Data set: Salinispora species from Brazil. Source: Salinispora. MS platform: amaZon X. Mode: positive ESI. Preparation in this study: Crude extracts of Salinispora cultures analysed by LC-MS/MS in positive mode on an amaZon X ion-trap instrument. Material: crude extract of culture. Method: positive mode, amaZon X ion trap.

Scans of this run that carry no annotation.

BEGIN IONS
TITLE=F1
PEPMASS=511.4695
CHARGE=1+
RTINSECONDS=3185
508.3097 999
507.2996 859
509.3997 430
357.2236 297
508.5583 232
327.1759 222
413.2566 211
463.3695 187
476.3358 169
488.7758 165
405.3983 127
468.3987 116
432.1489 115
351.1538 110
467.3738 108
407.3040 94
472.3991 91
243.0420 90
482.2389 82
493.3048 72
491.4582 70
509.5786 69
END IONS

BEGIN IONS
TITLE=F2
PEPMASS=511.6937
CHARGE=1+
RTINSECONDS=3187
443.1829 999
357.1988 910
475.1988 622
369.2221 537
315.1662 437
258.9930 427
500.8983 419
358.2136 365
467.4507 357
374.2109 354
327.0857 263
494.3049 224
413.3044 181
473.2731 164
242.9907 148
444.1485 145
495.3055 141
318.0862 119
465.3688 96
287.8977 67
463.3976 66
466.0214 49
END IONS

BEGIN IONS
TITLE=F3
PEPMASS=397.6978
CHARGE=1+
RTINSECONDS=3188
240.0477 999
268.0385 956
314.1192 870
311.1172 686
379.2611 533
382.1378 392
296.1415 340
369.2281 238
351.2730 232
337.0286 193
314.2094 145
269.3267 132
273.0857 123
380.3667 115
250.0851 102
271.0218 91
352.3043 80
230.0863 76
266.9143 60
END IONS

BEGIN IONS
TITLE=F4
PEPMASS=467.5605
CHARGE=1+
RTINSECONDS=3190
286.0386 999
368.1794 812
421.3675 751
313.1460 632
399.0634 598
215.0854 574
243.2734 463
408.1484 460
239.0951 381
283.0281 275
431.1482 273
302.2094 259
359.1788 254
438.4293 243
227.1785 203
355.1266 201
407.2422 160
311.1160 112
288.1142 104
315.2391 103
430.2704 85
437.1771 73
END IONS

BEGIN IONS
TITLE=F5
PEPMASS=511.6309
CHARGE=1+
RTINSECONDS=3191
508.3051 999
253.0545 484
507.3184 473
443.3100 378
259.0805 373
357.2196 354
315.1147 272
249.1171 236
386.1794 226
509.1891 226
258.1792 219
444.2417 218
260.9916 212
226.0537 202
383.0544 200
405.1176 199
327.0858 185
317.1171 169
355.9924 165
257.0233 159
403.1482 158
468.4580 153
END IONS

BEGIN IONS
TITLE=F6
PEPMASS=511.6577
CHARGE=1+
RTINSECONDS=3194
243.0981 999
327.2315 918
357.1364 793
495.4713 785
315.0942 765
443.2118 753
508.3011 665
269.3329 611
443.4114 475
400.7113 439
262.1167 410
386.7112 385
508.5482 384
329.1021 354
227.0230 334
342.1482 329
343.2498 327
457.2111 306
426.0851 300
451.2131 295
423.1797 292
259.1426 263
END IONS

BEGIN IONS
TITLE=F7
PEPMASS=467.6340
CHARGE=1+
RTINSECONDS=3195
450.2424 999
355.1451 651
239.0232 348
436.2960 318
316.0220 205
226.0225 200
284.2097 162
254.0851 146
451.4746 141
285.0600 138
399.2081 129
422.3979 129
285.9294 109
436.4797 109
200.1774 95
258.0197 76
302.2056 32
END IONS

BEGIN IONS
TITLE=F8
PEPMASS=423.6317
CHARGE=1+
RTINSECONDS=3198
326.1795 999
377.1985 917
272.0856 524
383.0544 412
353.0836 164
364.2296 39
247.2188 20
END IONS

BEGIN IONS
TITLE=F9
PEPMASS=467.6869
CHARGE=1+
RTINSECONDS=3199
355.0858 999
422.2224 856
395.2734 675
331.1172 616
242.9604 563
299.2413 378
286.2729 354
296.1173 275
234.9611 258
359.0532 230
218.0859 222
450.1795 170
249.1480 166
298.2415 149
337.0909 125
282.0537 99
328.0836 77
312.1179 70
311.1794 65
201.0481 33
421.3024 31
271.1046 28
END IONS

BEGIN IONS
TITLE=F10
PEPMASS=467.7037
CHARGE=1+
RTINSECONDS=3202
283.1256 999
271.1754 737
383.2737 427
216.0282 355
295.1020 343
430.3045 339
431.1534 334
451.3322 319
404.2420 314
369.1791 246
424.3042 216
277.1164 214
436.2429 196
421.3383 181
265.2112 171
407.4298 162
311.0856 158
422.3354 157
225.0548 155
259.0535 155
367.2732 145
293.0883 144
END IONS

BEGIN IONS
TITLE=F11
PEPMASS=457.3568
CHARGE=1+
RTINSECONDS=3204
313.1182 999
369.2112 543
261.0573 408
411.2231 217
314.1526 184
370.1801 150
352.1172 125
390.2303 123
343.1040 103
399.4320 96
369.3569 88
441.2337 85
237.1171 79
397.2273 77
442.1796 76
343.3821 54
439.2261 53
439.4414 51
413.3290 48
264.2730 48
302.2109 45
271.0545 44
END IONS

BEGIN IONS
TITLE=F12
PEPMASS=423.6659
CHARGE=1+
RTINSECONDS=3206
359.1812 999
253.1175 789
364.2441 473
377.1369 466
379.1487 417
203.0542 267
311.2423 216
387.1792 211
309.2729 176
243.0544 161
270.1796 161
407.4610 156
405.1797 148
355.1176 123
408.2740 122
378.2101 100
213.1141 72
375.3012 61
325.0518 60
382.0837 50
406.3025 36
292.0496 23
END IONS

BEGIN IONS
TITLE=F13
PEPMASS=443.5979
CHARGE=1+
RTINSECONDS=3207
261.0902 999
384.3599 146
397.3358 129
399.3365 116
229.1793 116
237.1481 82
301.1483 66
415.2360 65
416.0793 64
383.2167 63
426.2365 53
278.0546 53
262.0366 50
216.9920 45
377.1170 44
330.0854 43
398.1479 43
413.2107 43
304.2103 41
381.3046 38
395.1483 38
262.2241 35
END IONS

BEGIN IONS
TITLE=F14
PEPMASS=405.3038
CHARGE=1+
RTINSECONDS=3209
335.1925 999
293.1020 606
358.3017 426
390.2406 409
359.1083 308
345.2122 300
369.1010 183
283.1172 145
304.2019 142
361.3053 135
297.0543 121
336.2441 110
320.2108 97
307.0854 96
236.0874 93
348.2556 78
295.0852 76
234.8981 64
309.1171 60
387.1510 56
221.9908 40
349.1807 38
END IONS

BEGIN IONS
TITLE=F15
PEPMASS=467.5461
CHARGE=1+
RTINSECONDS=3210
399.1984 999
355.1855 704
298.3542 541
283.1208 522
254.9995 507
369.1487 493
449.4913 448
385.2513 444
242.2411 426
372.3370 399
367.1481 386
422.3072 340
311.0051 293
360.9295 286
243.1327 285
450.0996 283
216.1513 275
270.2480 275
325.3654 269
423.2111 257
451.2318 240
376.8668 223
END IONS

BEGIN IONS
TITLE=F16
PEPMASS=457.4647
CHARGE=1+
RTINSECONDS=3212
313.1912 999
369.2126 969
261.0959 453
438.2941 100
248.1796 64
280.2733 64
370.2770 61
439.3297 53
369.6794 51
402.2763 50
343.2433 48
229.1171 48
410.3050 45
314.7121 45
441.2674 44
317.2105 39
276.1799 38
259.0858 36
305.0862 36
398.2740 36
415.2732 36
366.2423 35
END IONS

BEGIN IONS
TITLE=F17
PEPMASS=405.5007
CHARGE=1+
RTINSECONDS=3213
335.1406 999
293.1778 678
336.1853 448
390.2778 349
225.0859 337
289.2780 211
376.2111 178
322.0559 152
359.1364 120
364.2104 117
243.1793 113
360.2424 109
319.8978 97
335.3874 91
321.1791 87
387.2474 83
337.0234 82
205.1787 78
237.2105 76
274.0250 59
291.1195 54
268.8349 46
END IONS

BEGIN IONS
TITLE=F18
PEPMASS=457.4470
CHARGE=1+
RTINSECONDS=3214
313.1605 999
261.0663 394
369.1939 244
374.1800 160
387.1795 102
411.2610 101
314.1377 101
343.2146 99
440.3206 88
370.2011 71
201.9921 64
262.0485 49
401.1481 46
389.9603 42
214.9914 35
223.2415 33
438.3676 33
337.1791 32
371.0855 31
216.9618 28
252.1162 25
249.1470 24
END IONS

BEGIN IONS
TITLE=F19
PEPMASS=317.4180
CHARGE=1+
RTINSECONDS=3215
270.9911 999
260.9899 669
258.8666 443
END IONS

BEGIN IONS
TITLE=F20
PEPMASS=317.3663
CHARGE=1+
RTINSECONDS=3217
205.0846 999
END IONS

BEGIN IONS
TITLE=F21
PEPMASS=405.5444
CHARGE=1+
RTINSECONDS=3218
335.2201 999
390.2648 829
293.0879 784
359.0104 220
319.1172 166
344.0234 142
359.2761 132
265.1483 131
347.1284 115
387.2093 103
293.9918 100
295.2036 95
287.1479 83
291.0529 71
320.0550 70
336.2219 66
210.0855 56
349.2107 52
235.0214 49
276.9922 43
348.2431 43
373.1160 41
END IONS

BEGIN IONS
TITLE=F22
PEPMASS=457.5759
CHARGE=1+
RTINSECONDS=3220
313.1017 999
369.2143 304
261.1268 182
343.2421 97
327.3532 75
314.1280 63
271.0856 56
398.2735 54
401.2109 53
328.2423 49
288.0230 38
331.1877 37
251.0233 34
402.2422 34
279.0856 34
275.0819 32
205.1174 32
377.2736 31
339.2759 31
372.1815 31
429.3013 28
346.2411 27
END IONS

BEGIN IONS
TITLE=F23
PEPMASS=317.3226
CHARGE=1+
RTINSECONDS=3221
223.9924 999
209.9215 759
END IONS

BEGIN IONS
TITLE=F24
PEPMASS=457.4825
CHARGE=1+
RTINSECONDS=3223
313.1211 999
369.2064 519
261.0848 299
373.1741 117
370.1757 108
257.1813 80
314.0959 64
251.1480 58
305.1484 55
299.9292 53
372.1484 53
402.1486 46
213.2421 38
247.1087 38
439.1641 37
288.0548 36
377.2429 34
439.3476 34
354.2734 33
262.1166 33
422.2126 32
326.1797 29
END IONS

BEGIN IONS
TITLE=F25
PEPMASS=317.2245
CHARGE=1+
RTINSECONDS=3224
259.0231 999
200.0516 818
254.2422 551
END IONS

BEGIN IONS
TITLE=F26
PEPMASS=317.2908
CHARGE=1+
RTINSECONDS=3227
217.0233 999
248.0542 619
272.9923 263
END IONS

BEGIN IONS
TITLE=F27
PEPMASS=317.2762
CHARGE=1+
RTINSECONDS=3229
289.1168 999
283.3326 313
END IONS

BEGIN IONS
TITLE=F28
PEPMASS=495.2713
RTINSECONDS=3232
270.2886 999
477.3780 303
242.2110 218
428.1173 197
391.2734 196
427.1542 188
370.1496 170
397.2419 166
406.1492 166
317.2573 161
432.2734 155
485.8363 136
411.3046 134
463.9925 127
276.2108 125
271.3218 124
309.1791 122
459.2430 119
476.3858 117
479.2732 110
311.2108 107
298.3111 106
END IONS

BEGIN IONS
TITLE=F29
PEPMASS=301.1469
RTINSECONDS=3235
282.3045 999
283.1173 459
END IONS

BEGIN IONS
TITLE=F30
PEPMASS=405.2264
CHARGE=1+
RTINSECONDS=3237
335.2473 999
293.1389 935
321.1405 280
277.0543 196
336.1931 182
294.1132 155
360.1483 154
387.1945 148
348.2729 138
289.0545 123
334.2419 117
269.2736 106
280.0851 97
349.1959 92
359.1423 91
344.2109 83
361.3363 82
247.1793 55
205.9918 46
386.2415 40
268.9293 38
369.0536 34
END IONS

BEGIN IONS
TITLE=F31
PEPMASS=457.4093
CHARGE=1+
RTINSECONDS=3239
313.1415 999
369.1997 480
261.0508 273
343.1623 120
275.0662 105
370.2026 98
314.2203 93
315.1483 86
389.1609 70
374.1795 68
262.1171 59
313.3216 59
428.2422 54
245.0549 53
412.3357 51
353.1481 49
397.3044 47
415.2899 43
320.1796 43
212.0228 39
390.1935 38
281.0860 30
END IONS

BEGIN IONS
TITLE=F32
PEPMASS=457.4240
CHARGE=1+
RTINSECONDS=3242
313.1028 999
261.1294 377
369.2013 335
389.1805 139
397.0860 87
326.2150 67
370.2232 58
341.2419 54
343.2476 52
314.0855 46
400.1093 44
443.3677 43
411.3052 42
226.2109 42
316.1171 39
419.1793 38
429.2422 38
212.0857 36
422.1577 35
440.3421 32
440.0858 31
438.3048 30
END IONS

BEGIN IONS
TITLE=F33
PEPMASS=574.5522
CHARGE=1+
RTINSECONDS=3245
553.4025 999
553.8438 571
554.3876 193
393.1947 36
375.1977 28
467.3057 22
END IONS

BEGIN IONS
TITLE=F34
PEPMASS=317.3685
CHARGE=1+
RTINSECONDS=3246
299.1782 999
END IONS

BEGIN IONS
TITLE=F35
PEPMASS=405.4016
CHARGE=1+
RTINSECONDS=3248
293.1461 999
335.2497 736
321.1927 540
336.0753 470
359.1282 297
261.1481 287
345.1812 200
235.1790 140
294.1479 139
279.1172 112
247.0548 109
362.9598 97
369.2422 90
367.1783 67
224.0541 64
360.1795 56
337.0537 47
333.1140 46
387.2404 42
360.4355 40
359.3236 38
END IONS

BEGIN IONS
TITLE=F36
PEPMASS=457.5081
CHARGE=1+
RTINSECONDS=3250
313.1675 999
369.2632 478
261.0656 290
439.1173 76
202.0544 76
343.2720 76
439.4000 74
411.2672 72
339.2419 71
438.3359 71
370.1609 69
275.1179 60
399.2392 59
383.2117 56
337.2421 52
412.2546 46
327.0858 45
331.2107 37
315.0225 36
277.9920 34
441.2110 32
314.1794 26
END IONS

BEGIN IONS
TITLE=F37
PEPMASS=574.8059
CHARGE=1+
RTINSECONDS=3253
553.3985 999
553.8357 415
554.3844 90
393.2398 29
554.8369 25
END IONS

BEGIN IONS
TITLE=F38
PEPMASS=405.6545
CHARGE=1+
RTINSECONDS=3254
293.1855 999
335.2104 667
359.2696 284
387.2352 267
217.1480 239
295.1517 225
336.2111 207
321.0856 196
345.2209 171
360.1066 157
291.2419 154
369.3671 127
277.1476 127
332.1477 124
315.1790 124
294.1489 82
358.9343 70
250.9904 67
377.3044 65
367.0226 58
271.1485 37
347.0521 35
END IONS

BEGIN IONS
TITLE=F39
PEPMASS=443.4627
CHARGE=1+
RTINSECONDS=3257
261.0849 999
333.1722 230
415.1985 190
329.3046 141
375.1759 137
382.3047 131
313.0544 125
427.3362 123
367.1794 120
276.9296 117
425.3855 93
385.4657 90
262.1167 85
275.1169 74
398.2734 73
226.1472 65
385.2097 65
217.9925 59
331.0231 57
343.2112 54
363.2733 53
407.3980 51
END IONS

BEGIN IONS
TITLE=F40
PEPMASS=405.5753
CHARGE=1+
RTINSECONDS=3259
335.1583 999
293.1269 846
336.2011 618
373.2422 362
287.2421 352
321.1610 284
359.2742 276
369.3553 257
331.0855 151
360.1479 127
269.1188 124
337.1170 112
335.3693 106
279.2411 92
255.0532 65
294.0650 63
293.3173 54
314.9576 34
359.0200 31
320.1456 30
268.8604 26
END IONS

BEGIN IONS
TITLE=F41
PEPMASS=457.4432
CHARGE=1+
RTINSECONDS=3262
313.1739 999
369.2512 322
261.1244 216
314.1285 125
411.3228 80
343.2070 71
414.3362 66
311.2246 63
333.1171 54
262.0813 43
318.1172 38
327.9920 36
413.3730 36
384.2423 35
314.2482 34
361.2419 31
428.2735 30
401.0068 30
283.1793 29
337.1483 27
402.2116 27
412.2506 24
END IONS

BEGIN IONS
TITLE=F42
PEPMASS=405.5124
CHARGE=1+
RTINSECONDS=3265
293.1355 999
335.1782 544
345.2594 324
336.1792 202
360.1486 167
295.1169 120
245.1483 107
355.3972 91
271.0543 88
359.0857 77
337.1786 64
221.0847 55
291.1784 37
321.1152 26
215.1767 21
END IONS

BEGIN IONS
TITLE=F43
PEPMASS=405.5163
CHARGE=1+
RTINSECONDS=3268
335.2050 999
293.0829 542
390.2734 141
277.1792 111
361.1484 107
364.0562 95
387.1153 52
345.0846 51
336.1398 49
289.1830 39
288.8966 26
END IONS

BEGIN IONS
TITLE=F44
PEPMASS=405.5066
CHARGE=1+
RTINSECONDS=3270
335.1522 999
293.2326 463
362.1713 209
369.3024 205
294.1490 203
337.8357 174
359.1869 154
321.0230 118
336.1183 111
206.9923 110
347.1482 108
296.1166 106
278.0860 95
377.2419 90
337.1169 86
333.1485 86
305.0220 69
331.2427 49
308.1800 43
295.0225 41
279.0218 40
348.2105 37
END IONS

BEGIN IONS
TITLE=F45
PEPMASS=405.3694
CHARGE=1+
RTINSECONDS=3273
335.2437 999
336.1464 557
319.3046 524
369.2422 427
262.0234 361
268.8814 360
387.3368 356
359.9449 310
376.3358 219
293.8664 198
321.2104 165
277.1483 139
294.1257 136
293.1486 125
367.1486 101
372.9907 94
344.3035 87
360.1088 78
305.2042 24
END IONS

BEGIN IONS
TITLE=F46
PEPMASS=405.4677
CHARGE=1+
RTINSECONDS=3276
293.1363 999
335.1892 848
321.1693 479
359.1461 199
387.3176 188
360.2428 169
294.0705 107
224.0229 91
347.2417 52
331.0859 50
337.1162 46
336.1793 39
369.2103 30
359.9895 22
END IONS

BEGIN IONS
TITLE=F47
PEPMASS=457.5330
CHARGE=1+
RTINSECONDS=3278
313.1068 999
369.2013 240
261.0674 214
370.1838 155
314.1356 134
343.1841 114
262.0851 50
439.2848 44
346.2708 41
315.1793 30
429.3014 29
412.3031 29
213.1793 28
419.0937 23
428.4915 21
END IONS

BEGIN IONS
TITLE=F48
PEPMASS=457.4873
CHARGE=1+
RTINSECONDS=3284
313.1706 999
369.1821 403
261.0927 380
343.2502 136
411.2449 116
370.2209 86
275.0992 62
357.2754 56
314.1263 54
383.2059 54
327.1483 52
378.3670 48
260.1483 45
413.3047 43
414.1171 41
389.1591 41
438.3373 40
404.3361 38
398.1109 36
321.1166 35
386.1483 35
351.1179 34
END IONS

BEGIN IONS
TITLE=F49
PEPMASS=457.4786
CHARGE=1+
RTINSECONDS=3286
313.1103 999
369.2015 520
261.1096 180
314.1667 154
343.2661 101
384.2736 67
411.2764 63
223.0985 63
372.1800 61
275.0626 57
370.1432 48
389.0378 48
368.1221 45
262.0459 42
263.0855 41
259.1797 40
416.0858 39
331.1793 37
389.4111 35
385.2418 34
438.3986 32
328.2106 29
END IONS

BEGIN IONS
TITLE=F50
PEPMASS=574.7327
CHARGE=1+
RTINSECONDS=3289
553.3926 999
553.8604 414
554.3227 193
449.3036 59
554.8743 54
393.1719 51
337.1984 46
463.3481 32
END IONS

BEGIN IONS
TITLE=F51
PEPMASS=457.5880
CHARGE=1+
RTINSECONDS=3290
313.1512 999
369.2030 313
261.1007 277
343.1917 131
370.2067 124
314.1188 91
441.4297 90
261.9613 81
411.2225 62
412.2118 60
271.1795 57
373.0861 56
320.9225 53
314.3163 49
440.4295 49
381.1800 45
304.9291 43
321.1581 38
369.7306 31
341.3037 23
294.9597 22
222.9120 22
END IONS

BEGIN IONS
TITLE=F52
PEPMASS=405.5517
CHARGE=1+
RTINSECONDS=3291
293.0591 999
335.1341 316
345.3356 261
295.1483 189
334.3353 174
321.2235 160
337.1486 146
322.1796 93
293.3026 92
305.0848 81
303.0224 74
359.3041 66
369.1163 48
336.1488 44
254.9902 40
243.0830 38
374.2697 28
370.2048 23
325.2979 23
END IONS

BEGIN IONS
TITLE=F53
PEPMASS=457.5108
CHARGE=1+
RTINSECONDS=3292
313.1336 999
369.1888 301
314.1244 134
261.1210 115
412.3361 57
399.2008 57
397.1796 54
429.9297 45
411.3321 42
343.1924 39
288.2106 37
429.3066 35
398.3666 34
370.2226 32
322.2416 24
414.1796 24
356.2427 23
240.2422 22
399.4186 22
END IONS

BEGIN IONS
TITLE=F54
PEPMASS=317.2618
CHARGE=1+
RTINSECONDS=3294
298.1790 999
270.9286 554
236.1489 440
245.1457 207
247.1778 189
END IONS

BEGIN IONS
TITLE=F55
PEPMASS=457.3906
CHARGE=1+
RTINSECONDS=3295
313.1020 999
369.1750 398
261.1130 382
343.1679 151
314.1647 132
412.2934 95
370.2113 87
390.0861 68
411.2817 65
420.1485 61
398.3665 53
372.3046 52
327.0861 46
262.0228 46
275.0715 45
439.3357 45
303.1690 38
376.2400 35
248.1168 34
315.0234 29
331.2734 27
289.1793 27
END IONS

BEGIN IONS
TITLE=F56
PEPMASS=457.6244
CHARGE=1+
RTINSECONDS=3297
313.1397 999
369.2041 361
261.1096 144
389.1278 123
312.8091 74
343.2021 71
370.1709 60
431.2422 51
312.2733 43
317.1489 40
220.9292 39
411.2035 38
399.2731 36
263.0547 34
440.2419 33
275.1603 33
413.1797 32
221.2169 30
430.2109 30
314.0814 29
377.0858 27
428.3666 26
END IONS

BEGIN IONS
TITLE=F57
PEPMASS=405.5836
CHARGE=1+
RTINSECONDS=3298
335.1886 999
321.1959 647
293.0947 624
369.1691 414
277.0801 387
390.2679 242
294.0607 226
333.2421 180
252.1483 161
358.2733 147
307.1796 141
336.1642 125
388.3514 124
359.2054 116
329.1794 101
279.1487 73
236.1790 64
369.2500 61
212.2106 60
246.2103 55
350.2720 29
218.0535 27
END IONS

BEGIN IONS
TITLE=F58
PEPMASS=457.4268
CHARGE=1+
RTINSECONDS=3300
313.1205 999
369.1933 492
261.1275 282
415.2733 116
302.1260 115
389.1506 100
262.0858 91
214.9919 86
411.2717 63
310.1790 63
314.1750 53
412.3359 52
358.1801 47
441.3351 42
429.1820 41
421.2733 40
282.9001 33
269.1171 29
372.2722 24
343.1123 23
399.4615 22
387.1164 21
END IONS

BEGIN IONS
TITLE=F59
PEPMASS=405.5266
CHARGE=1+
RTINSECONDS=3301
293.1945 999
335.2270 759
369.1611 730
390.2418 479
321.1888 432
268.8044 319
319.1479 301
282.1171 274
359.1526 258
287.1486 230
305.1483 167
319.8660 140
204.8978 138
371.3049 125
330.0854 118
245.0232 84
269.1020 84
294.1172 75
387.1475 75
288.2749 68
300.2714 64
388.1471 62
END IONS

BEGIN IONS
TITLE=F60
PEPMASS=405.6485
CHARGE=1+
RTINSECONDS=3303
335.1815 999
293.1179 651
321.2474 650
336.1575 385
369.2554 339
291.1489 285
336.9869 262
324.1794 225
359.1487 217
387.3123 213
390.2577 191
235.0854 166
307.0235 145
231.1167 124
344.0551 116
373.1793 114
322.2151 94
305.1791 87
273.0853 76
390.3872 75
346.2102 73
376.2419 63
END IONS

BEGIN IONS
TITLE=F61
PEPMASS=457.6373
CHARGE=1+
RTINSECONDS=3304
313.1443 999
261.1044 428
369.2222 329
411.3660 190
314.1289 119
441.2475 100
419.1419 93
389.1334 90
390.1202 55
455.3060 52
343.2408 43
414.3003 42
429.3950 39
371.1304 36
321.0384 36
410.2420 32
262.1162 28
314.3012 27
346.2420 27
221.0235 26
279.0233 26
233.1179 26
END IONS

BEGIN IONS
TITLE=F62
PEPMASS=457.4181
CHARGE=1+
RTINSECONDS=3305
313.1316 999
369.2121 435
343.2379 201
261.0899 195
314.1608 165
419.2427 86
370.2565 84
411.2666 71
426.3048 70
400.3098 70
275.0851 61
288.1134 55
387.9621 54
299.0857 52
414.0857 49
399.2734 44
438.3987 44
213.0230 44
320.7423 43
389.1371 42
412.2565 42
385.2731 41
END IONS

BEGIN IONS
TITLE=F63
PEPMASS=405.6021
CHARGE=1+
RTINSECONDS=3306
293.1624 999
335.1946 950
359.2131 379
321.2170 376
360.3983 240
292.1167 228
369.1281 206
294.0722 199
336.1870 196
295.1393 139
277.1484 117
208.1482 109
248.9921 107
389.3361 102
335.3558 87
291.3041 83
387.2109 63
285.0544 62
265.1171 55
367.2419 54
370.0851 51
303.1784 44
END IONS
